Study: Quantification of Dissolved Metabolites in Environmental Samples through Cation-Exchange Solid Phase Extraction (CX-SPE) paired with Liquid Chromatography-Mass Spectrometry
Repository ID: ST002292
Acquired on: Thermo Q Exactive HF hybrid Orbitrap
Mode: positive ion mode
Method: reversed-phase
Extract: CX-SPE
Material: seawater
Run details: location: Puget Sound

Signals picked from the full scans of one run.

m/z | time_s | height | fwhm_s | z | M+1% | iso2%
167.082 | 55 | 1.9e5 | 3 | - | - | -
270.134 | 55 | 1.5e5 | 4 | - | - | -
207.012 | 55 | 1.4e5 | 3 | - | - | -
119.025 | 55 | 1.4e5 | 1 | - | - | -
259.032 | 55 | 1.4e5 | 1 | - | - | -
161.006 | 55 | 1.3e5 | 3 | - | - | -
242.020 | 55 | 1.3e5 | 2 | - | - | -
444.069 | 55 | 1.3e5 | 1 | - | - | -
324.085 | 55 | 1.1e5 | 1 | - | - | -
311.124 | 55 | 1.1e5 | 2 | - | - | -
225.123 | 55 | 1.1e5 | 12 | - | - | -
154.057 | 56 | 3.1e5 | 2 | - | - | -
108.081 | 56 | 2.4e5 | 7 | - | - | -
133.086 | 56 | 1.6e5 | 1 | - | - | -
197.056 | 56 | 1.5e5 | 3 | - | - | -
177.036 | 56 | 1.3e5 | 1 | - | - | -
97.029 | 56 | 9.0e4 | 3 | - | - | -
118.123 | 56 | 3.0e5 | 2 | - | - | -
168.102 | 56 | 2.2e5 | 5 | - | - | -
235.049 | 56 | 2.2e5 | 2 | - | - | -
115.051 | 56 | 2.1e5 | 3 | - | - | -
97.040 | 56 | 1.9e5 | 4 | - | - | -
300.000 | 56 | 1.4e5 | 3 | - | - | -
107.050 | 56 | 4.6e5 | 3 | - | - | -
145.097 | 56 | 3.8e5 | 2 | - | - | -
111.045 | 56 | 2.6e5 | 2 | - | - | -
170.973 | 56 | 1.2e5 | 15 | - | - | -
214.906 | 56 | 1.0e5 | 7 | - | - | -
270.145 | 56 | 9.5e4 | 4 | - | - | -
318.166 | 56 | 6.8e4 | 3 | - | - | -
256.118 | 57 | 1.7e5 | 4 | - | - | -
150.078 | 57 | 1.5e5 | 1 | - | - | -
279.138 | 57 | 1.2e5 | 2 | - | - | -
190.155 | 57 | 8.2e4 | 1 | - | - | -
193.097 | 57 | 8.0e4 | 3 | - | - | -
153.949 | 57 | 6.8e4 | 8 | - | - | -
153.077 | 57 | 2.3e5 | 2 | - | - | -
216.518 | 57 | 9.7e4 | 5 | - | - | -
199.094 | 57 | 9.3e4 | 4 | - | - | -
180.087 | 57 | 9.0e4 | 6 | - | - | -
129.052 | 57 | 7.7e4 | 4 | - | - | -
218.114 | 57 | 7.5e4 | 2 | - | - | -
134.036 | 57 | 7.2e4 | 1 | - | - | -
169.960 | 57 | 6.7e4 | 9 | - | - | -
177.055 | 57 | 2.4e5 | 89 | - | - | -
141.091 | 57 | 2.1e5 | 4 | - | - | -
99.513 | 57 | 2.1e5 | 27 | - | - | -
157.043 | 57 | 1.1e5 | 1 | - | - | -
163.050 | 57 | 8.0e4 | 2 | - | - | -
120.081 | 57 | 7.3e4 | 3 | - | - | -
157.069 | 58 | 2.2e5 | 3 | - | - | -
237.032 | 58 | 1.1e5 | 5 | - | - | -
151.950 | 58 | 9.2e4 | 25 | - | - | -
156.041 | 58 | 8.6e4 | 11 | - | - | -
232.929 | 58 | 8.1e4 | 4 | - | - | -
330.060 | 58 | 8.1e4 | 2 | - | - | -
110.072 | 58 | 7.5e4 | 2 | - | - | -
218.139 | 58 | 7.5e4 | 5 | - | - | -
172.978 | 58 | 7.0e4 | 102 | - | - | -
173.020 | 58 | 6.7e4 | 1 | - | - | -
195.113 | 58 | 6.5e4 | 3 | - | - | -
140.082 | 58 | 6.5e4 | 4 | - | - | -
158.118 | 58 | 4.1e5 | 3 | - | - | -
255.011 | 58 | 3.2e5 | 26 | - | - | -
195.959 | 58 | 2.9e5 | 5 | - | - | -
208.133 | 58 | 2.8e5 | 4 | - | - | -
204.961 | 58 | 9.8e4 | 1 | - | - | -
172.108 | 58 | 6.9e4 | 2 | - | - | -
149.953 | 58 | 1.5e5 | 26 | - | - | -
167.090 | 58 | 1.4e5 | 5 | - | - | -
220.155 | 58 | 8.2e4 | 1 | - | - | -
394.006 | 58 | 7.6e4 | 1 | - | - | -
183.989 | 58 | 6.9e4 | 13 | - | - | -
169.097 | 59 | 3.0e5 | 4 | - | - | -
260.002 | 59 | 1.8e5 | 5 | - | - | -
337.017 | 59 | 1.8e5 | 2 | - | - | -
152.107 | 59 | 1.7e5 | 6 | - | - | -
130.967 | 59 | 1.5e5 | 102 | - | - | -
195.993 | 59 | 1.1e5 | 4 | - | - | -
110.522 | 59 | 1.1e5 | 4 | - | - | -
145.000 | 59 | 9.4e4 | 26 | - | - | -
378.044 | 59 | 9.0e4 | 2 | - | - | -
99.014 | 59 | 8.9e4 | 16 | - | - | -
136.076 | 59 | 3.2e5 | 4 | - | - | -
122.020 | 59 | 3.0e5 | 151 | - | - | -
153.066 | 59 | 2.6e5 | 3 | - | - | -
167.549 | 59 | 2.3e5 | 27 | - | - | -
230.048 | 59 | 2.0e5 | 2 | - | - | -
218.012 | 59 | 1.9e5 | 2 | - | - | -
165.055 | 59 | 1.9e5 | 2 | - | - | -
136.051 | 59 | 1.3e5 | 2 | - | - | -
316.053 | 59 | 1.2e5 | 4 | - | - | -
149.941 | 59 | 1.2e5 | 5 | - | - | -
160.987 | 59 | 8.8e4 | 4 | - | - | -
156.984 | 59 | 8.3e4 | 4 | - | - | -
167.999 | 59 | 8.2e4 | 16 | - | - | -
147.990 | 59 | 7.7e4 | 4 | - | - | -
119.049 | 59 | 7.6e4 | 2 | - | - | -
284.124 | 59 | 7.1e4 | 4 | - | - | -
152.036 | 59 | 6.8e4 | 4 | - | - | -
150.014 | 59 | 3.5e5 | 175 | - | - | -
188.564 | 59 | 2.7e5 | 5 | - | - | -
156.138 | 59 | 2.4e5 | 2 | - | - | -
236.986 | 59 | 1.6e5 | 5 | - | - | -
123.081 | 59 | 1.6e5 | 3 | - | - | -
255.944 | 59 | 1.5e5 | 4 | - | - | -
157.047 | 59 | 1.4e5 | 4 | - | - | -
338.012 | 59 | 1.2e5 | 2 | - | - | -
214.144 | 59 | 1.1e5 | 12 | - | - | -
100.510 | 59 | 1.0e5 | 16 | - | - | -
298.042 | 59 | 9.3e4 | 4 | - | - | -
158.483 | 59 | 8.0e4 | 3 | - | - | -
350.012 | 59 | 7.8e4 | 3 | - | - | -
237.001 | 59 | 7.7e4 | 9 | - | - | -
149.060 | 59 | 7.3e4 | 6 | - | - | -
116.972 | 59 | 6.7e4 | 66 | - | - | -
339.069 | 60 | 2.7e5 | 5 | - | - | -
165.046 | 60 | 1.7e5 | 7 | - | - | -
166.073 | 60 | 1.3e5 | 2 | - | - | -
184.003 | 60 | 1.2e5 | 4 | - | - | -
184.986 | 60 | 1.1e5 | 6 | - | - | -
165.994 | 60 | 1.1e5 | 15 | - | - | -
167.964 | 60 | 1.1e5 | 25 | - | - | -
234.947 | 60 | 7.8e4 | 5 | - | - | -
169.991 | 60 | 7.4e4 | 4 | - | - | -
177.552 | 60 | 7.4e4 | 4 | - | - | -
156.066 | 60 | 4.5e5 | 2 | - | - | -
142.086 | 60 | 4.2e5 | 4 | - | - | -
174.124 | 60 | 3.6e5 | 3 | - | - | -
162.008 | 60 | 1.7e5 | 5 | - | - | -
213.970 | 60 | 1.0e5 | 8 | - | - | -
222.113 | 60 | 4.1e5 | 3 | - | - | -
261.145 | 60 | 3.6e5 | 4 | - | - | -
143.068 | 60 | 2.0e5 | 2 | - | - | -
101.071 | 60 | 1.7e5 | 3 | - | - | -
338.996 | 60 | 1.7e5 | 3 | - | - | -
106.066 | 60 | 1.4e5 | 3 | - | - | -
380.023 | 60 | 9.7e4 | 3 | - | - | -
273.127 | 60 | 8.8e4 | 5 | - | - | -
103.076 | 60 | 8.3e4 | 2 | - | - | -
358.940 | 60 | 6.7e4 | 4 | - | - | -
120.056 | 61 | 4.1e5 | 2 | - | - | -
194.081 | 61 | 1.8e5 | 8 | - | - | -
174.055 | 61 | 1.0e5 | 2 | - | - | -
171.055 | 61 | 7.2e4 | 3 | - | - | -
148.097 | 61 | 7.0e4 | 2 | - | - | -
103.051 | 61 | 6.9e4 | 3 | - | - | -
336.976 | 61 | 6.8e4 | 3 | - | - | -
207.090 | 61 | 2.2e5 | 3 | - | - | -
255.098 | 61 | 7.2e4 | 4 | - | - | -
156.077 | 61 | 6.5e4 | 1 | - | - | -
127.076 | 61 | 1.3e5 | 5 | - | - | -
400.038 | 61 | 1.2e5 | 3 | - | - | -
196.061 | 61 | 7.9e4 | 4 | - | - | -
264.123 | 61 | 7.5e4 | 16 | - | - | -
224.493 | 61 | 7.2e4 | 2 | - | - | -
302.990 | 61 | 6.6e4 | 2 | - | - | -
281.975 | 62 | 3.6e5 | 4 | - | - | -
140.071 | 62 | 3.1e5 | 4 | - | - | -
110.097 | 62 | 3.1e5 | 2 | - | - | -
524.995 | 62 | 2.9e5 | 2 | - | - | -
93.045 | 62 | 2.3e5 | 2 | - | - | -
516.968 | 62 | 1.9e5 | 3 | - | - | -
250.108 | 62 | 1.9e5 | 5 | - | - | -
477.979 | 62 | 1.4e5 | 3 | - | - | -
505.951 | 62 | 1.3e5 | 3 | - | - | -
311.493 | 62 | 1.2e5 | 2 | - | - | -
332.002 | 62 | 1.2e5 | 3 | - | - | -
346.968 | 62 | 1.2e5 | 3 | - | - | -
383.971 | 62 | 1.0e5 | 3 | - | - | -
181.061 | 62 | 1.0e5 | 3 | - | - | -
280.118 | 62 | 9.5e4 | 6 | - | - | -
461.030 | 62 | 8.4e4 | 2 | - | - | -
574.963 | 62 | 8.2e4 | 2 | - | - | -
483.969 | 62 | 8.1e4 | 2 | - | - | -
516.990 | 62 | 7.5e4 | 2 | - | - | -
240.948 | 62 | 7.4e4 | 2 | - | - | -
296.150 | 62 | 7.4e4 | 13 | - | - | -
221.092 | 62 | 7.4e4 | 2 | - | - | -
348.965 | 62 | 7.1e4 | 2 | - | - | -
307.024 | 62 | 3.6e5 | 4 | - | - | -
327.980 | 62 | 3.5e5 | 4 | - | - | -
209.043 | 62 | 2.3e5 | 3 | - | - | -
313.991 | 62 | 2.3e5 | 4 | - | - | -
112.040 | 62 | 2.0e5 | 3 | - | - | -
439.048 | 62 | 1.8e5 | 3 | - | - | -
345.991 | 62 | 1.7e5 | 4 | - | - | -
325.034 | 62 | 1.7e5 | 3 | - | - | -
348.050 | 62 | 1.7e5 | 4 | - | - | -
355.976 | 62 | 1.3e5 | 4 | - | - | -
342.945 | 62 | 1.3e5 | 4 | - | - | -
326.994 | 62 | 1.2e5 | 3 | - | - | -
181.097 | 62 | 1.1e5 | 16 | - | - | -
294.980 | 62 | 1.0e5 | 3 | - | - | -
146.118 | 62 | 9.8e4 | 3 | - | - | -
485.018 | 62 | 9.5e4 | 2 | - | - | -
315.958 | 62 | 9.3e4 | 3 | - | - | -
213.925 | 62 | 9.2e4 | 10 | - | - | -
101.116 | 62 | 9.1e4 | 4 | - | - | -
131.118 | 62 | 8.0e4 | 2 | - | - | -
